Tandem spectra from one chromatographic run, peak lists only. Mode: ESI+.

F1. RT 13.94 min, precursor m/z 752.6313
| m/z | rel. int. |
|---|---|
| 752.6379 | 100 |
| 750.6249 | 78 |
| 669.5111 | 31 |
| 749.6157 | 17 |
| 748.6125 | 17 |
| 749.6734 | 15 |
| 486.3788 | 13 |
| 670.5098 | 12 |
| 682.5386 | 11 |
| 748.6667 | 9 |
| 391.2850 | 9 |
| 413.2666 | 7 |
| 711.3810 | 7 |
| 236.1566 | 6 |
| 750.5329 | 6 |
| 749.5266 | 6 |
| 470.3744 | 6 |
| 407.3441 | 5 |
| 498.3807 | 5 |
| 750.4893 | 5 |
| 710.3901 | 5 |
| 709.3832 | 5 |
| 371.1686 | 5 |
| 683.5419 | 4 |
| 238.1526 | 4 |
| 130.1610 | 4 |
| 712.3835 | 4 |
| 144.1015 | 4 |

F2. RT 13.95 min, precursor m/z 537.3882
| m/z | rel. int. |
|---|---|
| 419.7123 | 100 |
| 349.2263 | 84 |
| 535.5024 | 72 |
| 264.2707 | 67 |

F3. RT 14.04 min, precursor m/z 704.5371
| m/z | rel. int. |
|---|---|
| 704.5419 | 100 |
| 350.1579 | 39 |
| 702.5378 | 36 |
| 701.5309 | 31 |
| 286.1407 | 26 |
| 322.1644 | 18 |
| 304.1496 | 14 |
| 495.2695 | 13 |
| 190.1225 | 12 |
| 227.1026 | 12 |
| 591.3947 | 11 |
| 323.1644 | 10 |
| 434.2939 | 10 |
| 245.1160 | 9 |
| 479.2517 | 9 |
| 663.4552 | 9 |
| 574.4077 | 8 |
| 276.1617 | 8 |
| 435.2845 | 8 |
| 552.3238 | 8 |
| 664.4464 | 8 |
| 351.1682 | 7 |
| 472.3588 | 7 |
| 474.3717 | 7 |
| 592.3868 | 7 |
| 701.4080 | 7 |
| 462.2842 | 6 |
| 178.1431 | 6 |

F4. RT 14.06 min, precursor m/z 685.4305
| m/z | rel. int. |
|---|---|
| 685.4365 | 100 |
| 609.3964 | 1 |

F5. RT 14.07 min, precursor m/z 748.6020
| m/z | rel. int. |
|---|---|
| 748.6112 | 100 |
| 486.3766 | 40 |
| 406.3293 | 34 |
| 116.0692 | 22 |
| 709.3806 | 18 |
| 498.3799 | 15 |
| 745.5820 | 14 |
| 236.1522 | 14 |
| 144.0978 | 14 |
| 465.4135 | 14 |
| 407.3357 | 13 |
| 177.0521 | 11 |
| 164.9007 | 9 |
| 685.4358 | 8 |
| 145.0997 | 8 |
| 496.3659 | 8 |
| 619.3889 | 8 |
| 614.5279 | 8 |
| 291.2655 | 7 |
| 746.5889 | 7 |
| 362.3218 | 7 |
| 439.3831 | 7 |
| 745.3812 | 6 |
| 745.7027 | 6 |
| 744.5687 | 6 |
| 512.3912 | 5 |
| 538.3778 | 5 |
| 499.3843 | 5 |

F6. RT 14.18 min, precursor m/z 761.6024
| m/z | rel. int. |
|---|---|
| 761.6088 | 100 |
| 236.1483 | 46 |
| 474.3837 | 28 |
| 757.5786 | 27 |
| 759.5775 | 23 |
| 758.5720 | 21 |
| 162.1110 | 21 |
| 500.3925 | 20 |
| 475.3756 | 20 |
| 670.5096 | 18 |
| 496.3576 | 15 |
| 522.3746 | 15 |
| 184.0737 | 14 |
| 498.3741 | 13 |
| 504.3716 | 12 |
| 523.3795 | 11 |
| 478.3566 | 10 |
| 501.3930 | 10 |
| 502.4068 | 9 |
| 759.4593 | 9 |
| 671.5120 | 9 |
| 672.5246 | 9 |
| 100.1136 | 9 |
| 683.5305 | 8 |
| 421.3506 | 8 |
| 223.1646 | 8 |
| 742.0402 | 8 |
| 101.0770 | 8 |

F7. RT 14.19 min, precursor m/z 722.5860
| m/z | rel. int. |
|---|---|
| 685.4344 | 100 |
| 686.4367 | 39 |
| 722.5928 | 21 |
| 380.3130 | 20 |
| 460.3587 | 11 |
| 236.1478 | 9 |
| 385.2256 | 6 |
| 144.0976 | 6 |
| 381.3238 | 6 |
| 687.4559 | 5 |
| 401.9383 | 4 |
| 329.1504 | 4 |
| 380.4160 | 4 |
| 719.5579 | 4 |
| 378.2971 | 4 |
| 553.3040 | 3 |
| 484.3696 | 3 |
| 474.3735 | 3 |
| 480.3637 | 3 |
| 719.5012 | 3 |

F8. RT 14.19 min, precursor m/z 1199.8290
| m/z | rel. int. |
|---|---|
| 537.3923 | 100 |
| 538.3982 | 50 |
| 685.4293 | 28 |
| 539.3934 | 18 |
| 686.4319 | 10 |
| 540.3817 | 9 |
| 988.2635 | 5 |
| 663.4501 | 5 |
| 664.4465 | 4 |
| 538.4873 | 3 |
| 687.4413 | 3 |
| 1196.8591 | 3 |

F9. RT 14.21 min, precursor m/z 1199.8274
| m/z | rel. int. |
|---|---|
| 537.3945 | 100 |
| 538.4001 | 46 |
| 685.4340 | 16 |
| 686.4299 | 14 |
| 539.3888 | 8 |
| 687.4389 | 7 |
| 1196.8163 | 5 |
| 571.6839 | 5 |
| 663.4425 | 4 |
| 1199.8412 | 4 |
| 607.3936 | 4 |
| 540.3812 | 4 |

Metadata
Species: Cyanobacteria
Mass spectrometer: maXis
Preparation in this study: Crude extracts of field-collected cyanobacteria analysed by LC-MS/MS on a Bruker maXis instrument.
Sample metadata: method: maXis LC-MS/MS; material: field-collected marine cyanobacteria crude extract
Title: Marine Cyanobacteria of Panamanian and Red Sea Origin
